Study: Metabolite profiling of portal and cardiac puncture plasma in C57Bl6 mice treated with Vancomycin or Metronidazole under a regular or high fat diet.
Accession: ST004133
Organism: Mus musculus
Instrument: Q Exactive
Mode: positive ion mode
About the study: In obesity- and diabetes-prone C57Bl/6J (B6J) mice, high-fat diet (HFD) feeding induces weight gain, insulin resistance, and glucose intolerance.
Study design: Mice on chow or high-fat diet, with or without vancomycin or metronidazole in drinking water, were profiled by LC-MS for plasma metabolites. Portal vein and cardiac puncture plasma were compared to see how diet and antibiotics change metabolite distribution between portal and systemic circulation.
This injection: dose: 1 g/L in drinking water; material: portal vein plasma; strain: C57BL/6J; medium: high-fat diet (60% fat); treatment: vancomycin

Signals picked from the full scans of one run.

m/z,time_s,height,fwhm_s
707.070,254,1.8e5,48
287.042,255,3.6e5,46
169.035,255,7.7e5,1
393.048,256,3.9e5,45
179.044,256,4.5e5,13
389.054,256,1.8e5,42
713.061,257,1.7e6,46
285.045,257,6.0e5,47
177.043,257,5.7e5,45
248.093,257,5.0e5,9
154.060,257,3.5e5,11
719.052,257,3.3e5,46
184.059,257,2.8e5,15
503.048,257,2.7e5,42
286.101,257,2.0e5,10
338.048,257,1.7e6,47
209.055,257,1.7e6,13
711.064,257,1.5e6,46
340.045,257,1.4e6,47
446.051,257,1.1e6,45
444.054,257,9.7e5,46
336.051,257,9.0e5,47
717.055,257,8.1e5,44
709.067,257,7.5e5,45
448.048,257,6.9e5,45
155.044,257,6.5e5,11
342.042,257,5.9e5,47
179.040,257,5.6e5,31
264.088,257,3.6e5,10
164.037,257,3.6e5,10
442.057,257,3.6e5,46
450.045,257,2.9e5,43
395.045,257,2.1e5,38
181.037,257,1.9e5,28
168.065,257,1.7e5,10
283.048,258,3.5e5,47
138.054,258,6.3e5,10
186.075,258,4.7e5,10
166.085,259,1.5e5,7
286.074,261,7.0e5,9
102.127,261,2.9e5,13
552.057,261,2.2e5,27
210.061,262,5.2e5,8
118.086,262,3.1e5,5
521.382,262,1.7e5,10
222.147,262,2.1e5,7
434.319,262,1.6e5,11
170.038,263,4.9e5,10
554.053,263,1.8e5,29
173.066,263,2.9e5,7
492.361,263,2.4e5,10
74.096,263,2.0e6,2
130.158,263,1.2e6,21
463.340,264,2.4e5,11
74.096,264,2.3e6,1
253.163,264,5.1e5,8
285.080,264,1.9e5,12
93.036,264,3.3e5,1
270.189,264,2.1e5,7
74.096,264,2.4e6,1
127.111,264,1.8e5,12
263.101,265,1.5e5,12
153.040,265,3.6e5,10
302.069,265,2.9e5,8
553.056,265,1.8e5,27
130.158,265,1.4e6,2
328.230,265,3.3e5,8
311.204,265,1.6e5,7
93.036,266,1.8e6,2
139.049,267,4.5e5,1
262.036,267,1.8e5,4
102.066,267,1.3e6,5
74.096,268,2.5e6,2
130.158,268,1.4e6,2
474.203,268,2.8e5,4
93.036,268,2.1e6,4
121.071,269,1.3e6,5
274.120,269,3.4e5,6
386.272,269,2.2e5,9
543.395,270,1.9e5,9
130.158,270,1.9e6,3
143.154,271,2.9e5,32
302.069,271,4.2e5,9
239.116,271,1.8e5,3
550.626,271,2.3e5,3
86.096,271,1.8e5,1
514.374,272,2.4e5,9
146.980,273,2.5e5,21
485.353,273,2.3e5,9
130.049,275,1.2e6,4
158.026,275,1.1e6,5
144.981,275,3.6e5,26
172.059,275,3.3e5,7
148.060,275,1.5e5,7
130.158,275,2.2e6,5
456.332,275,1.7e5,9
190.070,276,1.2e6,8
176.054,276,7.8e5,6
134.044,276,3.7e5,6
158.044,276,3.1e5,6
100.111,276,1.9e5,39
140.106,276,4.9e5,44
162.075,276,2.6e5,10
214.084,276,2.0e5,3
220.018,277,4.4e5,8
127.038,277,3.3e5,10
222.015,277,1.7e5,7
130.158,277,2.5e6,2
85.028,277,3.8e5,9
171.185,278,3.5e5,22
139.122,278,3.2e5,20
130.049,278,1.4e6,3
332.329,278,9.9e5,7
198.096,278,9.7e5,7
102.127,278,8.6e5,14
180.086,278,5.4e5,8
145.049,278,4.0e5,10
163.059,278,2.8e5,9
167.153,278,2.4e5,23
97.028,278,1.8e5,9
244.062,278,2.2e6,9
285.088,278,3.6e5,7
122.096,278,2.3e5,11
261.129,278,2.1e5,9
276.072,278,1.9e5,7
261.089,278,2.0e5,25
262.073,278,1.8e5,19
368.422,278,1.7e5,6
130.158,279,2.5e6,3
304.297,279,1.7e6,7
186.221,279,3.3e5,8
262.178,279,5.1e5,17
228.267,279,1.9e5,9
536.386,279,2.1e5,4
538.278,279,1.6e6,2
248.093,279,4.8e5,2
81.017,279,4.7e5,1
565.406,279,2.0e5,5
120.067,279,1.7e5,1
126.021,280,1.9e6,3
531.307,280,1.9e6,4
514.280,280,1.8e6,2
496.270,280,1.1e6,4
500.300,280,9.6e5,2
83.060,280,8.9e5,12
497.301,280,7.6e5,2
478.259,280,5.8e5,2
385.271,280,4.1e5,2
483.293,280,4.1e5,2
450.265,280,3.7e5,3
198.042,280,2.9e5,2
344.225,280,2.1e5,70
283.280,280,1.7e5,2
158.026,280,1.1e6,5
515.312,280,9.6e5,3
308.292,280,2.8e5,2
133.328,280,1.7e5,2
306.277,280,1.5e5,2
337.271,280,8.0e5,2
576.327,280,2.4e5,2
226.036,280,2.4e5,2
460.248,280,1.7e5,2
80.020,281,1.8e6,1
282.277,281,9.3e5,2
339.287,281,7.3e5,2
168.031,281,5.4e5,2
81.025,281,3.7e5,1
361.271,281,3.5e5,2
310.308,281,2.6e5,2
595.312,282,5.9e5,2
558.287,282,4.1e5,1
151.096,282,8.0e5,2
594.309,283,1.5e6,2
157.027,283,8.9e5,2
639.808,283,3.4e5,2
157.026,283,4.6e5,2
240.179,284,8.5e5,3
168.064,284,1.5e6,1
159.952,284,8.6e5,2
295.166,284,7.9e5,1
250.109,285,4.9e5,3
139.053,285,3.9e5,3
160.033,285,1.4e6,5
218.047,285,8.0e5,2
160.012,285,3.3e5,8
284.204,285,5.0e5,7
639.829,286,8.2e5,2
171.148,286,4.1e5,3
159.953,287,9.5e5,3
130.060,287,3.9e5,2
408.221,287,5.3e5,8
161.026,287,5.1e5,9
157.041,288,1.8e6,3
239.147,288,2.5e6,10
151.061,288,8.2e5,1
256.174,289,1.0e6,5
639.833,289,4.6e5,3
158.041,289,4.3e5,3
159.894,289,3.3e5,3
372.256,289,4.2e5,3
